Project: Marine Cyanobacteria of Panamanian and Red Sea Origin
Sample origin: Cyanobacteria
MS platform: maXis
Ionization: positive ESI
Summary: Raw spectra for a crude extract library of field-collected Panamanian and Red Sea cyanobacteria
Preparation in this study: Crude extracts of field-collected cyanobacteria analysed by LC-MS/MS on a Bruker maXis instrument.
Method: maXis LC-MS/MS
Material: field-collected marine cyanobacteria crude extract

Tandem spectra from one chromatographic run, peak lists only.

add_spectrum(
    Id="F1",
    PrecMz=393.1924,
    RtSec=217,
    mass=[105.0680,117.8802,121.0257,125.0945,135.0819,149.0230,150.0267,151.0268,152.0346,154.0839,167.0295,183.1035,227.1178,262.1230,265.2038,269.0230,279.1552,327.1655,329.1722,376.1807,383.1624,391.1921,391.2488,393.1881],
    i=[6,8,7,7,6,100,15,6,9,7,8,6,7,9,7,8,7,8,8,8,8,9,10,16]
)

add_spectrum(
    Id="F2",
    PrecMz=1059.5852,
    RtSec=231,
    mass=[507.2660,525.2640,526.2783,538.2619,539.7786,557.2950,586.1674,685.2761,1059.5767],
    i=[3,6,4,4,4,3,4,3,100]
)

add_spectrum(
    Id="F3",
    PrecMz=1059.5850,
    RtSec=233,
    mass=[483.2723,505.6656,525.2775,538.2659,538.7822,548.2383,597.3428,1059.5728],
    i=[3,4,5,6,5,3,4,100]
)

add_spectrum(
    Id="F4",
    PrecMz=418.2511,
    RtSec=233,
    mass=[95.0838,105.0648,121.1063,123.0810,124.0901,130.1416,136.9765,137.0603,140.1035,149.0936,155.1037,158.1165,169.1110,172.1313,173.1356,190.1454,229.1062,230.1157,231.1093,237.1528,269.1469,280.1481,311.1183,326.6691,356.1970,358.2043,362.1977,363.1877,374.2185,376.2036,377.2039,398.2669,412.2924,415.2520,416.1760,418.2452],
    i=[6,8,6,6,8,9,8,9,8,9,6,6,9,7,13,19,9,10,5,10,9,8,8,9,6,11,8,7,19,6,6,6,8,10,14,100]
)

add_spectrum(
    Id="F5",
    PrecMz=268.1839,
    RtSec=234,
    mass=[92.0490,105.0679,117.0427,118.0686,119.0589,120.0611,143.0957,146.0821,147.0918,161.0584,167.0694,168.0808,171.8791,175.1234,176.1252,190.9998,195.0908,196.0941,197.0152,197.0983,199.1211,201.0614,215.1032,240.0989,246.1239,252.3088,253.1910,266.1425,266.1754,268.1822],
    i=[5,5,6,3,15,3,4,4,10,2,3,2,4,18,3,4,86,4,4,3,4,2,3,4,3,4,4,2,3,100]
)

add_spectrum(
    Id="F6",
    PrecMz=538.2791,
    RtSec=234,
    mass=[107.0488,134.0956,195.1094,237.1110,271.1197,280.1276,297.1335,326.1402,336.1436,337.6658,344.6553,345.1483,356.1669,365.1672,367.1704,381.1470,395.1750,421.1927,425.1985,437.1815,472.2358,472.7359,473.2329,475.1022,481.7330,485.2823,487.1998,502.2305,529.2585,529.7715,530.2589,531.7714,535.3099,536.3205],
    i=[34,25,21,22,74,67,18,29,26,26,100,22,31,27,22,18,26,25,29,21,22,21,18,18,24,20,23,17,80,27,35,18,18,23]
)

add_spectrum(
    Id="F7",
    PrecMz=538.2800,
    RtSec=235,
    mass=[98.0611,105.0682,107.0479,134.0962,181.0820,190.0910,195.1168,200.1676,239.1445,259.1169,268.1351,271.1235,280.1261,285.1222,287.1429,344.6532,345.1536,345.6523,353.6682,356.1944,358.6539,371.1352,415.6906,416.2006,416.6985,460.7276,472.2342,472.7298,473.0992,473.7444,481.2389,499.7677,529.2691,529.7633,531.2648,536.3342],
    i=[44,28,18,31,19,18,30,26,23,23,28,43,100,22,19,67,33,27,45,20,29,19,32,29,19,22,34,35,22,18,20,23,59,45,28,19]
)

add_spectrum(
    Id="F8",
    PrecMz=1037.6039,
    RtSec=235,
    mass=[115.0862,134.0998,143.0826,200.1632,219.1167,228.1581,229.1628,291.1707,292.1754,370.2321,371.2400,372.2388,378.2008,400.2195,401.2509,418.2390,435.2694,463.2596,464.2581,466.3411,485.2570,520.2781,539.2797,668.3657,669.3707,681.3591,690.4099,747.4344,748.4349,748.5278,810.4401,908.5122,909.5102,910.5166,911.5079,1037.5890],
    i=[46,17,13,55,13,44,14,44,11,100,27,17,10,9,8,10,8,9,9,7,18,11,14,18,9,9,22,11,9,7,9,79,66,11,13,39]
)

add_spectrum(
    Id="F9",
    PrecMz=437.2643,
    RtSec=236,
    mass=[62.0381,107.0858,114.0900,136.0608,140.1076,158.1162,159.1231,160.9461,161.9645,204.1149,205.1221,206.1104,209.0778,211.0968,214.1427,215.1493,232.1577,252.1673,253.0970,253.1624,259.1173,267.1340,340.7903,379.6935,385.2124,430.4427,434.2595,435.2624],
    i=[8,12,23,7,6,12,7,9,7,100,26,32,5,8,10,7,11,5,7,9,8,7,8,8,8,8,8,55]
)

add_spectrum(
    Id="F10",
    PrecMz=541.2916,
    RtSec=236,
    mass=[116.1054,134.0923,192.0842,230.1427,255.1614,259.1208,271.0879,271.1154,280.1245,283.1451,293.1477,311.1496,340.8886,344.6601,345.1387,346.1549,351.2297,359.1570,370.2411,400.6894,415.6866,461.7955,472.7295,498.5054,515.2811,525.2822,529.2728,529.7692,531.2831,538.2762,538.7741,539.1720,539.2729,539.4740,539.7679],
    i=[8,10,8,9,7,12,5,7,16,8,8,9,6,13,6,6,8,14,6,9,6,8,6,7,9,7,23,9,6,100,80,6,35,6,6]
)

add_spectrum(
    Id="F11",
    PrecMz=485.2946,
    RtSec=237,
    mass=[131.0984,158.0796,198.1736,199.1453,209.1331,215.1790,227.1465,273.2077,275.1189,277.1812,319.2430,320.2437,323.1794,332.6812,337.2510,338.2601,412.2836,413.2725,414.2867,430.2938,431.2905,448.3127,466.3148,467.3240,468.1251,470.2914,483.2060,483.2629,485.2923],
    i=[33,29,33,22,44,34,49,32,24,25,50,35,27,34,39,25,63,49,25,87,46,25,100,48,37,60,29,21,82]
)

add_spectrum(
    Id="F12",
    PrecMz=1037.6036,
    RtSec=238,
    mass=[98.0599,115.0864,143.0816,191.1187,200.1642,201.1656,219.1132,228.1583,229.1674,291.1698,332.1651,370.2342,371.2376,372.2454,378.2049,400.2281,401.2257,418.2386,502.2576,503.2480,505.2737,520.2787,521.2709,538.7686,539.2893,668.3680,669.3613,690.4132,691.4171,747.4307,748.4454,810.4296,908.5150,909.5162,910.5202,911.5138],
    i=[8,16,12,15,26,13,13,29,7,36,7,100,24,7,8,7,7,13,11,10,7,11,11,7,12,11,13,16,8,10,9,9,84,62,22,10]
)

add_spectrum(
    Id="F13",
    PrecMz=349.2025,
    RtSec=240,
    mass=[105.0690,119.0809,230.1277,231.1474,233.1195,247.1431,251.1262,268.0910,271.1396,291.1527,347.1452,347.1884,347.2369,349.1990],
    i=[6,4,5,4,5,5,5,7,6,9,5,9,9,100]
)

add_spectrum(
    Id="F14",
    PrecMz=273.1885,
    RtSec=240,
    mass=[93.0722,115.0877,129.0600,145.1008,147.1166,157.1006,158.1255,163.0601,165.0648,183.0988,186.1374,189.0654,195.1021,198.0809,199.1564,220.1026,223.0986,243.7711,244.1352,253.1381,254.1364,255.1730,262.1398,263.1415,271.1067,271.1527,273.1847],
    i=[20,14,19,17,28,17,20,20,20,14,19,15,18,22,16,14,20,20,52,100,18,21,29,26,16,17,78]
)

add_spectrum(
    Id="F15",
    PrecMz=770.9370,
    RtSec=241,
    mass=[256.1078,271.1279,337.2588,349.2022,365.2094,377.2212,379.2391,382.1883,383.1965,412.2745,413.2940,441.2381,443.1688,466.3207,488.2981,529.2606,531.7571,538.2735,538.4624,538.7755,539.2787,539.7792,540.2670,540.7806,541.7538,542.2722,549.2584,605.2875,767.5612,768.3578,768.5594],
    i=[11,9,8,7,8,8,9,5,8,9,7,8,12,11,26,7,6,100,7,43,13,14,8,13,8,6,7,9,15,6,15]
)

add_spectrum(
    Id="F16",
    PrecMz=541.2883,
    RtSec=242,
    mass=[98.0630,115.0932,227.0339,250.1215,258.1201,259.0923,268.1365,271.1190,271.1569,280.1233,283.0852,286.1378,309.3810,327.1296,345.1522,352.6524,353.6560,355.1928,358.6537,365.6875,393.2024,400.6939,472.2401,474.7628,482.2542,498.4982,515.1915,529.7688,531.2647,537.7095,538.2732,538.7759,539.0246,539.2720,539.7749,541.2802],
    i=[13,9,8,9,9,10,8,20,9,32,8,10,9,9,13,10,20,9,14,8,8,10,7,9,8,8,9,17,10,8,79,100,14,62,10,15]
)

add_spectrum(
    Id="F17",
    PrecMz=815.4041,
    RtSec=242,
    mass=[154.1246,208.1313,281.0444,337.2528,349.1955,353.2254,405.1811,412.2880,413.2875,422.2192,422.2615,425.2195,426.2140,427.2334,430.2962,438.2372,445.2200,465.2315,466.3113,470.2909,483.3440,488.2984,489.0804,489.3047,490.3314,504.2729,505.2750,522.7713,525.2728,526.2687,531.2656,538.7780,789.8884,815.3940],
    i=[9,8,9,10,8,8,13,8,6,6,6,6,6,5,8,6,8,7,22,7,8,76,5,41,7,7,5,8,10,8,6,9,8,100]
)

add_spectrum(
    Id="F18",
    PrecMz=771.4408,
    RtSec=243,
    mass=[188.0579,205.0806,273.1874,293.1753,337.2529,377.2355,380.2487,387.1804,393.2045,412.2817,415.2104,425.2132,439.2644,441.2089,466.3090,467.3169,488.3008,489.3066,490.2989,529.2664,529.7814,537.7787,538.2735,538.7761,539.2239,539.2731,539.7710,540.2646,540.7695,541.2798,739.4424,767.5540,768.5699,769.5867],
    i=[4,4,4,6,5,4,4,4,4,10,4,4,5,5,7,7,8,8,6,8,4,5,100,49,4,29,9,8,4,5,5,5,11,6]
)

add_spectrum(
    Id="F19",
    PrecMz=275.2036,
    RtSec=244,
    mass=[105.0723,147.1120,154.0554,157.0795,173.0676,181.0695,185.1376,210.1185,213.1796,222.1385,226.1159,232.1687,244.1314,253.1369,256.1108,257.1846,258.1998,262.1382,273.1111,273.1800],
    i=[34,29,35,39,40,31,24,68,33,32,36,35,81,100,40,43,40,52,29,25]
)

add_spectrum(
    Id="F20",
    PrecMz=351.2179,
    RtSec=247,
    mass=[105.0684,109.1062,259.2111,265.1232,273.1801,277.1465,289.0854,335.1059,349.1928,351.2156],
    i=[9,8,8,8,6,9,7,7,16,100]
)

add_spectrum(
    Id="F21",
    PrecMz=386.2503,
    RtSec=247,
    mass=[100.1116,120.0767,133.0921,138.0915,139.0773,140.1053,148.0769,168.1041,170.1177,171.1167,176.9856,181.0872,188.0519,189.0543,190.0505,196.1189,200.1281,205.0753,205.1279,206.0820,210.1160,237.1115,256.1208,284.2100,288.1507,300.1910,353.2286,354.2149,367.1876,370.7366,374.1985,384.1679,384.2110,384.2643,384.3308,386.2470],
    i=[23,7,4,19,7,7,8,6,18,4,6,6,36,4,5,6,5,6,6,5,6,5,9,5,7,5,6,14,5,5,7,7,9,5,6,100]
)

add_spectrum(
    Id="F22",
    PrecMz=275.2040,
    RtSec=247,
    mass=[114.0595,128.0614,131.0874,141.0627,144.0896,145.1007,146.1111,147.1188,150.0080,157.0994,166.0860,177.1285,195.0862,200.0825,201.0880,201.1629,217.0802,235.1157,244.1323,245.1286,253.1401,254.1361,262.1416,271.1474,273.1064,273.1513,273.1919],
    i=[39,33,37,41,33,33,49,43,48,56,46,39,48,38,42,31,35,37,92,31,31,36,100,33,59,59,74]
)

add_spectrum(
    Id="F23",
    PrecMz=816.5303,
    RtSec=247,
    mass=[157.1021,173.1098,337.2598,338.2527,351.2129,352.2163,353.2439,363.1869,375.2187,412.2818,430.2927,448.3029,466.3138,467.3258,487.2655,488.2988,489.3000,490.2831,490.3326,491.3093,504.2650,510.2688,531.2707,538.2704,538.7943,545.2534,556.3667,557.2919],
    i=[6,7,6,7,9,13,12,8,6,30,13,10,15,10,6,100,45,5,6,5,9,5,6,6,7,7,8,7]
)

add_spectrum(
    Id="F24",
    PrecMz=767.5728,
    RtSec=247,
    mass=[200.1659,205.0873,268.1427,276.1716,280.1259,319.2373,345.1501,351.2121,376.2177,377.2341,391.2480,398.6984,412.2876,437.1964,438.1981,472.2280,473.2478,486.2154,489.3130,504.2732,522.2614,529.2704,529.7685,530.2676,530.7839,531.2683,531.7659,538.1021,538.2748,538.6650,538.7743,539.2778,539.7812,545.3168,740.4583,767.5652],
    i=[7,13,7,8,13,6,6,6,7,11,9,8,12,6,10,10,9,8,7,6,12,14,16,6,10,9,16,10,100,8,60,18,6,8,6,45]
)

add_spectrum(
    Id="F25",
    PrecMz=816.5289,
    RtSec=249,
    mass=[227.1353,268.1801,273.0734,337.2536,349.1989,351.2137,353.2261,396.1981,412.2880,413.2798,414.2818,431.3015,448.3060,466.3139,467.3227,468.3197,488.2958,489.3017,490.3097,504.2556,518.2523,523.2497,531.2667,538.2739,538.7742],
    i=[5,5,8,8,5,19,7,6,26,12,8,12,18,29,5,12,100,36,9,11,7,5,9,15,8]
)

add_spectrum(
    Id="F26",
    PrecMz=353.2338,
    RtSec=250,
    mass=[139.1121,147.0547,149.0924,205.1521,333.2125,335.2202,336.1819,351.1419,351.2092],
    i=[40,40,59,40,32,26,28,41,100]
)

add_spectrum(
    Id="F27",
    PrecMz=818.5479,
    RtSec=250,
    mass=[107.0837,199.1435,209.1402,337.2541,338.2577,349.1925,351.2077,353.2272,370.1683,371.2625,412.2870,413.2806,430.2946,431.2999,448.3052,449.3101,464.2363,466.3177,467.3176,470.2938,486.5624,487.2833,488.2971,488.3721,489.2988,490.3055,491.3095,493.1060,502.3099,504.2542,510.2722,531.2644,538.2590,655.5665,750.4064,818.5441],
    i=[3,3,2,10,4,3,3,10,4,3,16,6,8,4,8,6,2,21,11,2,3,2,100,4,31,13,5,4,3,3,2,2,5,3,3,3]
)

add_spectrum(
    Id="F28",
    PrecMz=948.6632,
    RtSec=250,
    mass=[134.0939,153.0892,229.1632,319.2408,337.2556,338.2560,339.2621,412.2856,413.2838,414.2897,430.2955,431.2997,448.3085,449.3078,466.3142,467.3260,468.3282,483.3447,484.3488,488.2980,489.3008,490.3089,504.2622,505.2667,522.2697,538.2709,538.7807,539.2783,717.9470,718.4506,718.9352,931.6237,932.6276,933.6306,934.6121,948.6570],
    i=[2,2,2,3,3,2,2,47,13,2,32,5,8,2,22,5,2,7,6,100,18,2,5,2,2,3,2,3,3,3,3,22,12,7,2,3]
)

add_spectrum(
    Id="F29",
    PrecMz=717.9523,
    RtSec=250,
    mass=[123.0576,159.1159,187.1513,199.1455,213.1631,227.1472,319.2460,327.1376,328.1453,337.2509,338.2592,346.1822,363.2227,373.2033,375.2577,389.2393,412.2814,413.2861,414.2882,430.2954,431.2931,448.3083,449.3130,466.3143,467.3193,468.3178,485.2842,488.3019,489.3055,504.2621,505.2621,506.2649,522.2659,538.7813,559.2966,717.9491],
    i=[6,9,7,8,8,10,9,8,6,19,19,13,10,7,9,7,75,22,8,34,18,21,15,61,11,8,11,11,16,100,32,7,21,11,7,17]
)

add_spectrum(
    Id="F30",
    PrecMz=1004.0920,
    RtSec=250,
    mass=[370.2324,412.2916,466.3124,504.2710,531.2761,537.2781,537.3373,538.2726,538.7731,539.2799,539.7670,540.2736,540.7705,541.2811,543.2515,615.2504,770.9292,771.4299,771.9249,772.4199,874.4874,880.5017],
    i=[4,6,9,6,4,7,5,100,68,28,9,10,11,5,5,6,17,24,17,5,9,4]
)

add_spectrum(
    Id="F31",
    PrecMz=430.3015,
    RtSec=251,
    mass=[138.0959,143.0876,145.0860,157.1010,166.1249,171.1146,183.1182,187.1139,189.1626,199.1444,200.1543,203.1478,207.1337,220.0870,225.0899,227.1423,227.1848,229.1554,235.2178,254.2045,255.1718,296.2441,313.1418,316.1841,319.2450,337.2530,338.2622,391.1781,393.2028,396.2033,412.2842,413.2872,413.3477,414.2906,414.3286,428.2255],
    i=[7,10,7,14,8,17,12,7,8,9,7,10,14,10,7,9,7,7,8,8,7,7,9,11,7,53,10,7,10,7,100,53,10,14,7,9]
)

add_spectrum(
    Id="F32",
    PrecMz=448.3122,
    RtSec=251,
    mass=[95.0875,105.0689,143.0879,157.1007,159.1151,161.1300,171.1159,175.1142,182.9990,183.1156,184.0995,185.1360,187.1455,195.1169,198.1335,199.1438,209.1344,213.1630,226.1683,227.1433,229.1571,237.1650,241.1973,265.1937,295.2084,295.2432,319.2433,320.2468,337.2526,338.2539,410.2603,412.2836,413.2865,414.2960,430.2961,431.2971],
    i=[7,11,13,8,11,7,7,6,6,16,7,11,7,6,8,10,7,13,6,9,7,11,13,8,7,8,13,9,57,15,6,100,59,7,61,15]
)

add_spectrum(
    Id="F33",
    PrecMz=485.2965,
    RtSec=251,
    mass=[147.1221,158.0820,185.1357,201.1626,209.1315,213.1623,227.1419,228.1466,237.1597,243.1749,278.1773,293.2272,295.2442,304.1902,309.2642,318.2124,319.2390,320.2421,337.2539,337.3028,338.2592,355.2581,394.2719,412.2852,413.2831,414.2672,430.2945,431.2979,448.3046,466.3157,467.3157,470.2871,474.2617,476.2801,476.7832,483.3451],
    i=[7,7,7,9,10,13,16,9,6,10,7,8,9,6,7,6,31,13,51,6,14,7,7,100,26,13,44,23,38,59,21,40,7,13,13,6]
)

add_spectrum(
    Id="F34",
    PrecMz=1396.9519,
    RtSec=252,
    mass=[148.1685,323.9785,334.3416,337.2506,338.2664,388.2220,412.2838,413.2894,414.2930,430.2974,431.2968,432.2997,448.3062,449.3073,450.3101,466.3162,467.1820,467.3188,468.3253,763.4356,931.6252,932.6306,933.6288,933.7572,934.6384,935.6146],
    i=[3,2,2,7,3,2,45,16,5,79,20,3,60,21,9,100,2,39,11,2,63,48,17,2,5,2]
)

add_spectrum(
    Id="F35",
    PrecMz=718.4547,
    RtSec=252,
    mass=[159.1108,195.1142,319.2427,327.1692,337.2540,363.2152,365.1967,365.2318,370.2444,375.2094,377.2264,379.1393,412.2845,413.2866,414.3086,415.2908,430.2944,431.3000,448.3036,466.3127,467.3151,468.3093,474.2602,485.2940,485.7939,488.3038,504.2640,505.2634,506.2688,522.2789,538.2610,538.7711,539.2823,540.2896,542.7980,546.2950],
    i=[7,13,20,6,17,15,11,15,7,14,10,11,97,24,12,10,34,8,24,48,21,11,7,7,7,17,100,38,9,17,17,8,13,9,8,10]
)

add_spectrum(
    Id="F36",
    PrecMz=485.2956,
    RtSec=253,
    mass=[133.0663,133.0998,135.1157,147.1197,158.0826,187.1514,195.0954,197.1278,199.1483,209.1307,213.1666,227.1393,228.1105,319.2437,323.2414,337.2505,357.6959,412.2867,413.2742,426.1825,430.2939,431.2901,448.3088,449.3082,450.3008,453.4016,466.3145,467.3152,468.3137,470.2924,471.2563,476.7952,482.2053,483.2616,483.3246,485.2894],
    i=[19,16,25,30,30,17,25,21,17,32,28,25,19,53,23,100,19,84,57,19,61,41,40,37,16,19,62,46,20,35,16,18,20,26,29,58]
)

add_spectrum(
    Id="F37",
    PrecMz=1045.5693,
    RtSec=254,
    mass=[115.0903,116.0903,521.2668,531.2702,531.7563,538.2631,538.7708,539.2861,894.5019,908.5074,911.5065,1043.5751,1045.5557],
    i=[4,5,3,7,8,9,11,7,3,4,4,4,100]
)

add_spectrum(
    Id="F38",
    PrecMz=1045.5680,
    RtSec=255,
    mass=[135.1015,291.1736,371.2337,504.2665,521.2831,522.2477,523.2755,531.2668,532.2649,533.2785,534.2577,538.2698,538.7731,542.2349,551.2666,696.2327,699.3375,911.5136,912.5026,956.0199,1040.5775,1042.4834,1043.5315,1043.5924,1045.5546],
    i=[4,8,4,6,3,5,6,6,4,3,3,8,4,4,3,5,6,4,4,4,3,3,6,6,100]
)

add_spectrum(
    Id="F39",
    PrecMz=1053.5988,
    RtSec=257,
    mass=[98.0601,115.0858,134.0948,143.0812,172.1084,200.1637,201.1640,219.1128,228.1597,291.1712,370.2311,371.2377,525.2622,531.2600,531.7637,532.2668,536.2626,537.3924,538.2717,538.7722,539.2743,539.7754,555.2746,684.3514,685.3654,763.4150,810.4312,908.5127,909.5222,910.5207,924.5023,925.5145,926.5123,939.6161,1039.6073,1053.5930],
    i=[12,21,13,15,8,53,11,13,31,34,100,12,16,18,11,16,8,9,73,51,25,10,10,19,9,9,11,17,12,11,67,34,11,10,9,16]
)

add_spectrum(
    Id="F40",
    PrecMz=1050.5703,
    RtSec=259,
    mass=[219.1141,228.1588,291.1734,370.2331,371.2294,402.2019,451.3034,530.2780,531.2729,531.7678,532.7643,533.2443,537.0491,538.2719,538.7725,539.2689,539.7667,543.2780,555.2888,557.2119,633.3071,684.3547,706.4120,908.5201,909.5065,923.5195,924.4963,925.4991,1037.5925,1045.5564,1046.2543,1046.3890,1046.5587,1046.6968,1047.5626,1048.5635],
    i=[3,4,7,41,6,4,3,3,22,16,3,4,3,22,22,13,4,4,3,3,3,4,3,7,5,3,14,7,7,38,3,4,100,4,50,18]
)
